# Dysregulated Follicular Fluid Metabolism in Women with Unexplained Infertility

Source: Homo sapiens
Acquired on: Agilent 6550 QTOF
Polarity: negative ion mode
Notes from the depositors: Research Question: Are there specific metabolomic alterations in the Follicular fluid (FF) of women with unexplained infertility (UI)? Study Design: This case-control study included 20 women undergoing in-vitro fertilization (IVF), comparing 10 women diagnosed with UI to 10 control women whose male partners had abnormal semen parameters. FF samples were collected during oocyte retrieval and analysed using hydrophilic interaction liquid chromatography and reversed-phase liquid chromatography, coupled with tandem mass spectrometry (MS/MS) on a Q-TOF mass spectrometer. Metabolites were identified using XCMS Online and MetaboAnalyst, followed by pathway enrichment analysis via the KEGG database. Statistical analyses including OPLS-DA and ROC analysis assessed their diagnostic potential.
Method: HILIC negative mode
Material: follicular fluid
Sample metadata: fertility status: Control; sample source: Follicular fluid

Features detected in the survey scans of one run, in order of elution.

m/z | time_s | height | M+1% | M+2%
310.991 | 954 | 4.2e2 | - | -
170.018 | 955 | 7.6e2 | - | -
514.284 | 955 | 6.8e2 | - | -
188.056 | 955 | 6.3e2 | - | -
347.103 | 955 | 4.7e2 | - | -
154.947 | 955 | 4.3e2 | - | -
291.030 | 955 | 4.1e2 | - | -
273.035 | 957 | 5.2e2 | - | -
508.558 | 957 | 4.3e2 | - | -
178.049 | 957 | 3.6e2 | - | -
138.859 | 958 | 3.1e2 | - | -
337.921 | 959 | 4.5e2 | - | -
230.066 | 959 | 2.8e2 | - | -
176.011 | 962 | 7.5e2 | - | -
297.150 | 962 | 5.6e2 | - | -
353.089 | 962 | 4.1e2 | - | -
132.969 | 962 | 4.1e2 | - | -
245.007 | 962 | 3.5e2 | - | -
254.990 | 962 | 3.4e2 | - | -
146.024 | 965 | 8.1e2 | - | -
110.974 | 965 | 6.4e2 | - | -
200.805 | 965 | 6.3e2 | - | -
196.894 | 965 | 5.2e2 | - | -
216.808 | 965 | 2.8e2 | - | -
211.001 | 966 | 6.6e2 | - | -
223.024 | 966 | 4.7e2 | - | -
285.039 | 966 | 3.4e2 | - | -
186.076 | 966 | 3.3e2 | - | -
156.864 | 967 | 5.3e2 | - | -
145.014 | 967 | 3.5e2 | - | -
261.893 | 969 | 4.2e2 | - | -
607.266 | 969 | 3.8e2 | - | -
220.839 | 971 | 9.0e2 | - | -
374.085 | 971 | 7.7e2 | - | -
205.034 | 971 | 7.2e2 | - | -
508.056 | 971 | 6.7e2 | - | -
419.079 | 971 | 4.6e2 | - | -
267.015 | 971 | 4.2e2 | - | -
346.087 | 971 | 3.9e2 | - | -
142.992 | 971 | 3.6e2 | - | -
173.006 | 971 | 2.9e2 | - | -
128.996 | 973 | 4.5e2 | - | -
161.842 | 973 | 4.0e2 | - | -
152.995 | 977 | 5.6e2 | - | -
254.046 | 977 | 5.4e2 | - | -
317.025 | 977 | 4.7e2 | - | -
232.928 | 977 | 3.9e2 | - | -
176.045 | 978 | 6.9e2 | - | -
126.905 | 979 | 5.3e2 | - | -
112.986 | 979 | 5.2e2 | - | -
128.035 | 979 | 4.4e2 | - | -
195.007 | 980 | 5.3e2 | - | -
134.022 | 980 | 3.7e2 | - | -
180.990 | 982 | 6.3e2 | - | -
181.010 | 982 | 5.4e2 | - | -
132.898 | 982 | 5.1e2 | - | -
154.947 | 982 | 5.0e2 | - | -
178.995 | 982 | 3.8e2 | - | -
137.024 | 984 | 9.7e2 | - | -
121.030 | 984 | 7.5e2 | - | -
204.990 | 984 | 7.2e2 | - | -
224.996 | 984 | 5.7e2 | - | -
253.019 | 984 | 4.6e2 | - | -
230.988 | 984 | 4.3e2 | - | -
138.019 | 984 | 3.5e2 | - | -
116.035 | 987 | 7.8e2 | - | -
495.295 | 987 | 6.8e2 | - | -
138.861 | 987 | 4.1e2 | - | -
143.026 | 987 | 4.1e2 | - | -
496.297 | 987 | 4.0e2 | - | -
137.891 | 987 | 3.9e2 | - | -
171.016 | 990 | 8.2e2 | - | -
201.104 | 992 | 4.9e2 | - | -
232.853 | 993 | 8.0e2 | - | -
163.004 | 993 | 6.7e2 | - | -
154.994 | 994 | 4.2e2 | - | -
337.925 | 995 | 9.1e2 | - | -
177.903 | 995 | 8.2e2 | - | -
116.050 | 995 | 5.8e2 | - | -
192.990 | 995 | 5.5e2 | - | -
179.840 | 998 | 2.6e2 | - | -
159.844 | 1000 | 9.8e2 | - | -
261.892 | 1002 | 7.6e2 | - | -
203.832 | 1002 | 7.2e2 | - | -
176.957 | 1003 | 9.6e2 | - | -
315.833 | 1003 | 7.5e2 | - | -
237.855 | 1003 | 4.4e2 | - | -
301.951 | 1003 | 3.3e2 | - | -
335.794 | 1005 | 7.7e2 | - | -
375.900 | 1005 | 5.7e2 | - | -
375.051 | 1005 | 4.3e2 | - | -
226.926 | 1005 | 3.9e2 | - | -
166.920 | 1006 | 9.2e2 | - | -
165.835 | 1006 | 8.2e2 | - | -
299.953 | 1006 | 5.6e2 | - | -
288.936 | 1006 | 3.7e2 | - | -
127.001 | 1009 | 4.6e2 | - | -
185.876 | 1009 | 4.0e2 | - | -
188.972 | 1011 | 5.1e2 | - | -
183.910 | 1011 | 4.7e2 | - | -
203.800 | 1013 | 8.3e2 | - | -
208.914 | 1013 | 6.3e2 | - | -
137.025 | 1014 | 5.0e2 | - | -
294.886 | 1015 | 6.6e2 | - | -
146.023 | 1015 | 4.6e2 | - | -
127.039 | 1015 | 4.2e2 | - | -
141.868 | 1015 | 4.0e2 | - | -
257.069 | 1016 | 8.2e2 | - | -
172.958 | 1016 | 6.1e2 | - | -
263.890 | 1016 | 3.5e2 | - | -
116.050 | 1017 | 6.9e2 | - | -
159.980 | 1017 | 4.2e2 | - | -
171.018 | 1017 | 3.9e2 | - | -
177.043 | 1018 | 4.4e2 | - | -
144.868 | 1020 | 4.4e2 | - | -
151.919 | 1023 | 6.7e2 | - | -
120.936 | 1023 | 5.8e2 | - | -
114.989 | 1023 | 5.3e2 | - | -
127.004 | 1023 | 4.5e2 | - | -
102.950 | 1024 | 8.4e2 | - | -
190.928 | 1025 | 8.2e2 | - | -
283.264 | 1025 | 5.5e2 | - | -
119.913 | 1027 | 5.2e2 | - | -
188.971 | 1027 | 4.7e2 | - | -
320.850 | 1030 | 9.7e2 | - | -
328.747 | 1030 | 8.8e2 | - | -
208.913 | 1030 | 7.5e2 | - | -
336.783 | 1030 | 5.5e2 | - | -
247.043 | 1030 | 4.7e2 | - | -
346.812 | 1030 | 4.2e2 | - | -
110.024 | 1030 | 3.5e2 | - | -
250.899 | 1032 | 9.7e2 | - | -
146.901 | 1032 | 9.4e2 | - | -
318.853 | 1032 | 8.9e2 | - | -
238.875 | 1032 | 7.8e2 | - | -
202.917 | 1032 | 7.3e2 | - | -
148.898 | 1032 | 6.5e2 | - | -
452.551 | 1032 | 6.3e2 | - | -
352.674 | 1032 | 4.4e2 | - | -
232.840 | 1033 | 8.6e2 | - | -
102.912 | 1033 | 7.7e2 | - | -
296.705 | 1033 | 6.5e2 | - | -
104.910 | 1033 | 6.5e2 | - | -
216.809 | 1033 | 6.0e2 | - | -
308.823 | 1033 | 5.1e2 | - | -
430.574 | 1033 | 3.3e2 | - | -
190.892 | 1034 | 9.6e2 | - | -
240.874 | 1034 | 9.1e2 | - | -
220.808 | 1034 | 7.5e2 | - | -
136.933 | 1034 | 3.8e2 | - | -
122.894 | 1034 | 3.1e2 | - | -
146.958 | 1036 | 6.7e2 | - | -
320.848 | 1038 | 5.6e2 | - | -
160.975 | 1038 | 5.2e2 | - | -
163.003 | 1038 | 4.8e2 | - | -
297.101 | 1038 | 3.7e2 | - | -
178.952 | 1039 | 9.6e2 | - | -
238.874 | 1039 | 7.2e2 | - | -
141.890 | 1039 | 7.0e2 | - | -
143.888 | 1039 | 3.8e2 | - | -
308.954 | 1039 | 3.6e2 | - | -
242.870 | 1042 | 5.2e2 | - | -
208.960 | 1042 | 3.8e2 | - | -
261.892 | 1044 | 4.6e2 | - | -
312.820 | 1044 | 3.8e2 | - | -
202.054 | 1044 | 3.0e2 | - | -
140.867 | 1045 | 6.6e2 | - | -
172.958 | 1045 | 6.3e2 | - | -
314.878 | 1045 | 5.8e2 | - | -
200.805 | 1046 | 8.6e2 | - | -
141.868 | 1046 | 7.7e2 | - | -
255.233 | 1046 | 6.1e2 | - | -
232.922 | 1046 | 3.8e2 | - | -
182.881 | 1048 | 5.8e2 | - | -
119.914 | 1048 | 5.5e2 | - | -
202.919 | 1048 | 5.0e2 | - | -
180.896 | 1048 | 3.8e2 | - | -
201.834 | 1049 | 8.7e2 | - | -
136.910 | 1049 | 5.8e2 | - | -
335.927 | 1050 | 7.6e2 | - | -
230.881 | 1050 | 7.3e2 | - | -
165.836 | 1050 | 7.2e2 | - | -
146.024 | 1050 | 5.2e2 | - | -
104.927 | 1050 | 5.2e2 | - | -
375.899 | 1050 | 4.8e2 | - | -
310.952 | 1050 | 3.1e2 | - | -
183.912 | 1051 | 8.4e2 | - | -
204.914 | 1051 | 7.7e2 | - | -
182.854 | 1051 | 6.8e2 | - | -
143.887 | 1051 | 6.2e2 | - | -
299.948 | 1053 | 3.2e2 | - | -
371.904 | 1055 | 7.9e2 | - | -
217.810 | 1055 | 6.5e2 | - | -
177.017 | 1055 | 5.3e2 | - | -
234.932 | 1055 | 5.1e2 | - | -
297.824 | 1055 | 4.6e2 | - | -
144.903 | 1058 | 5.9e2 | - | -
208.960 | 1058 | 5.6e2 | - | -
203.832 | 1058 | 3.9e2 | - | -
254.989 | 1058 | 3.3e2 | - | -
127.003 | 1060 | 5.0e2 | - | -
232.919 | 1060 | 4.7e2 | - | -
242.944 | 1060 | 4.5e2 | - | -
132.886 | 1060 | 3.0e2 | - | -
177.041 | 1061 | 7.1e2 | - | -
200.919 | 1061 | 6.9e2 | - | -
336.912 | 1061 | 5.4e2 | - | -
151.919 | 1061 | 4.8e2 | - | -
242.873 | 1061 | 4.4e2 | - | -
252.989 | 1061 | 4.3e2 | - | -
128.889 | 1062 | 5.6e2 | - | -
311.882 | 1062 | 5.5e2 | - | -
185.876 | 1063 | 6.1e2 | - | -
261.892 | 1063 | 4.1e2 | - | -
165.928 | 1063 | 3.9e2 | - | -
193.053 | 1066 | 8.5e2 | - | -
162.020 | 1066 | 5.1e2 | - | -
177.841 | 1066 | 2.9e2 | - | -
150.917 | 1066 | 2.8e2 | - | -
171.020 | 1068 | 3.8e2 | - | -
256.955 | 1069 | 7.2e2 | - | -
148.948 | 1069 | 5.4e2 | - | -
252.897 | 1069 | 4.6e2 | - | -
250.901 | 1071 | 6.2e2 | - | -
165.903 | 1071 | 4.9e2 | - | -
208.870 | 1071 | 3.2e2 | - | -
116.928 | 1072 | 6.6e2 | - | -
200.921 | 1072 | 5.9e2 | - | -
216.808 | 1072 | 5.4e2 | - | -
246.995 | 1072 | 4.6e2 | - | -
127.039 | 1072 | 4.5e2 | - | -
234.837 | 1072 | 4.2e2 | - | -
286.947 | 1072 | 2.7e2 | - | -
172.956 | 1073 | 8.0e2 | - | -
188.868 | 1073 | 5.1e2 | - | -
176.957 | 1073 | 4.6e2 | - | -
182.954 | 1074 | 9.1e2 | - | -
337.925 | 1074 | 6.0e2 | - | -
316.870 | 1074 | 5.4e2 | - | -
316.877 | 1075 | 8.5e2 | - | -
194.904 | 1075 | 8.4e2 | - | -
306.936 | 1075 | 8.0e2 | - | -
337.919 | 1075 | 5.6e2 | - | -
114.988 | 1077 | 7.1e2 | - | -
136.910 | 1077 | 5.8e2 | - | -
299.819 | 1077 | 3.8e2 | - | -
315.876 | 1077 | 3.6e2 | - | -
335.926 | 1080 | 7.4e2 | - | -
246.096 | 1080 | 7.2e2 | - | -
208.912 | 1080 | 6.9e2 | - | -
252.900 | 1080 | 6.8e2 | - | -
184.945 | 1081 | 9.0e2 | - | -
182.953 | 1081 | 8.9e2 | - | -
372.824 | 1081 | 2.8e2 | - | -
208.993 | 1083 | 6.5e2 | - | -
240.909 | 1084 | 6.3e2 | - | -
278.920 | 1084 | 5.8e2 | - | -
180.900 | 1084 | 5.1e2 | - | -
299.952 | 1084 | 4.4e2 | - | -
150.948 | 1084 | 4.0e2 | - | -
224.841 | 1084 | 3.5e2 | - | -
336.912 | 1085 | 8.0e2 | - | -
280.939 | 1085 | 6.9e2 | - | -
140.918 | 1085 | 4.4e2 | - | -
168.948 | 1085 | 4.3e2 | - | -
448.553 | 1085 | 3.6e2 | - | -
318.854 | 1086 | 5.4e2 | - | -
297.975 | 1086 | 3.6e2 | - | -
238.876 | 1087 | 6.8e2 | - | -
194.885 | 1089 | 9.4e2 | - | -
283.264 | 1089 | 5.8e2 | - | -
242.943 | 1089 | 5.7e2 | - | -
208.962 | 1089 | 5.4e2 | - | -
188.861 | 1089 | 4.9e2 | - | -
234.933 | 1089 | 4.8e2 | - | -
240.868 | 1089 | 4.7e2 | - | -
127.040 | 1089 | 4.3e2 | - | -
202.053 | 1089 | 4.0e2 | - | -
372.894 | 1092 | 7.3e2 | - | -
338.912 | 1092 | 5.1e2 | - | -
150.861 | 1092 | 4.1e2 | - | -
206.869 | 1092 | 3.8e2 | - | -
280.933 | 1093 | 5.4e2 | - | -
162.998 | 1095 | 3.6e2 | - | -
316.877 | 1096 | 8.3e2 | - | -
230.952 | 1096 | 8.0e2 | - | -
298.979 | 1097 | 8.5e2 | - | -
146.024 | 1097 | 5.1e2 | - | -
162.018 | 1097 | 4.8e2 | - | -
328.880 | 1097 | 4.6e2 | - | -
252.989 | 1097 | 4.2e2 | - | -
159.981 | 1097 | 4.2e2 | - | -
302.703 | 1097 | 3.4e2 | - | -
261.810 | 1098 | 7.1e2 | - | -
294.885 | 1098 | 6.9e2 | - | -
150.982 | 1098 | 6.5e2 | - | -
177.019 | 1098 | 5.5e2 | - | -
206.911 | 1098 | 5.4e2 | - | -
136.909 | 1098 | 5.0e2 | - | -
243.958 | 1098 | 3.3e2 | - | -
161.949 | 1099 | 8.4e2 | - | -
188.973 | 1099 | 4.3e2 | - | -
165.899 | 1099 | 3.8e2 | - | -
198.888 | 1101 | 6.7e2 | - | -
208.989 | 1101 | 5.9e2 | - | -
374.894 | 1101 | 4.3e2 | - | -
196.884 | 1105 | 8.0e2 | - | -
371.899 | 1105 | 5.8e2 | - | -
113.024 | 1105 | 5.2e2 | - | -
146.961 | 1107 | 9.8e2 | - | -
373.902 | 1107 | 4.7e2 | - | -
249.039 | 1107 | 3.7e2 | - | -
246.959 | 1107 | 3.6e2 | - | -
203.832 | 1107 | 3.5e2 | - | -
247.040 | 1108 | 9.6e2 | - | -
253.823 | 1108 | 8.1e2 | - | -
180.862 | 1108 | 7.8e2 | - | -
151.918 | 1108 | 7.1e2 | - | -
112.939 | 1108 | 6.9e2 | - | -
128.892 | 1108 | 5.8e2 | - | -
242.952 | 1108 | 5.2e2 | - | -
171.019 | 1108 | 5.2e2 | - | -
201.833 | 1109 | 8.7e2 | - | -
163.003 | 1109 | 4.3e2 | - | -
253.989 | 1109 | 3.5e2 | - | -
254.990 | 1110 | 9.0e2 | - | -
232.841 | 1110 | 7.1e2 | - | -
127.003 | 1110 | 7.0e2 | - | -
240.874 | 1110 | 6.7e2 | - | -
134.987 | 1110 | 4.1e2 | - | -
288.942 | 1110 | 3.7e2 | - | -
189.005 | 1110 | 3.2e2 | - | -
120.937 | 1111 | 9.1e2 | - | -
208.909 | 1111 | 4.5e2 | - | -
177.020 | 1111 | 4.2e2 | - | -
141.869 | 1113 | 9.4e2 | - | -
261.814 | 1113 | 7.7e2 | - | -
154.958 | 1113 | 7.4e2 | - | -
208.993 | 1113 | 7.1e2 | - | -
110.908 | 1113 | 5.8e2 | - | -
440.566 | 1113 | 5.5e2 | - | -
204.886 | 1113 | 3.9e2 | - | -
198.883 | 1116 | 8.7e2 | - | -
260.816 | 1116 | 6.2e2 | - | -
140.916 | 1116 | 5.9e2 | - | -
240.912 | 1116 | 5.7e2 | - | -
297.979 | 1116 | 4.5e2 | - | -
156.954 | 1118 | 8.0e2 | - | -
143.888 | 1118 | 6.4e2 | - | -
188.865 | 1118 | 5.8e2 | - | -
183.909 | 1118 | 5.3e2 | - | -
143.863 | 1118 | 4.9e2 | - | -
304.914 | 1120 | 7.5e2 | - | -
138.918 | 1120 | 6.0e2 | - | -
240.875 | 1120 | 5.8e2 | - | -
257.068 | 1121 | 5.4e2 | - | -
202.962 | 1121 | 4.3e2 | - | -
374.888 | 1121 | 4.1e2 | - | -
299.952 | 1121 | 3.7e2 | - | -
143.883 | 1122 | 5.2e2 | - | -
206.871 | 1122 | 4.7e2 | - | -
104.908 | 1122 | 4.5e2 | - | -
256.954 | 1125 | 6.7e2 | - | -
179.842 | 1125 | 3.6e2 | - | -
243.958 | 1125 | 3.4e2 | - | -
127.041 | 1125 | 3.3e2 | - | -
230.880 | 1128 | 5.2e2 | - | -
246.957 | 1128 | 4.1e2 | - | -
302.703 | 1128 | 3.7e2 | - | -
190.892 | 1130 | 7.7e2 | - | -
278.915 | 1130 | 6.5e2 | - | -
194.903 | 1130 | 6.1e2 | - | -
252.986 | 1130 | 4.1e2 | - | -
134.987 | 1131 | 4.4e2 | - | -
230.843 | 1132 | 8.9e2 | - | -
118.029 | 1133 | 9.1e2 | - | -
161.947 | 1133 | 7.1e2 | - | -
170.987 | 1133 | 4.7e2 | - | -
188.970 | 1133 | 3.4e2 | - | -
198.922 | 1134 | 9.1e2 | - | -
218.807 | 1134 | 6.0e2 | - | -
277.920 | 1134 | 3.3e2 | - | -
128.891 | 1137 | 8.1e2 | - | -
150.982 | 1137 | 7.4e2 | - | -
260.816 | 1137 | 4.8e2 | - | -
308.822 | 1137 | 4.5e2 | - | -
204.912 | 1139 | 6.3e2 | - | -
261.815 | 1139 | 5.6e2 | - | -
182.951 | 1139 | 5.6e2 | - | -
276.920 | 1139 | 5.2e2 | - | -
130.888 | 1141 | 7.0e2 | - | -
202.918 | 1141 | 4.5e2 | - | -
123.007 | 1141 | 4.2e2 | - | -
232.918 | 1142 | 4.7e2 | - | -
263.853 | 1143 | 7.1e2 | - | -
121.029 | 1143 | 4.5e2 | - | -
202.803 | 1143 | 3.3e2 | - | -
116.928 | 1144 | 7.7e2 | - | -
158.926 | 1144 | 7.6e2 | - | -
318.852 | 1144 | 7.2e2 | - | -
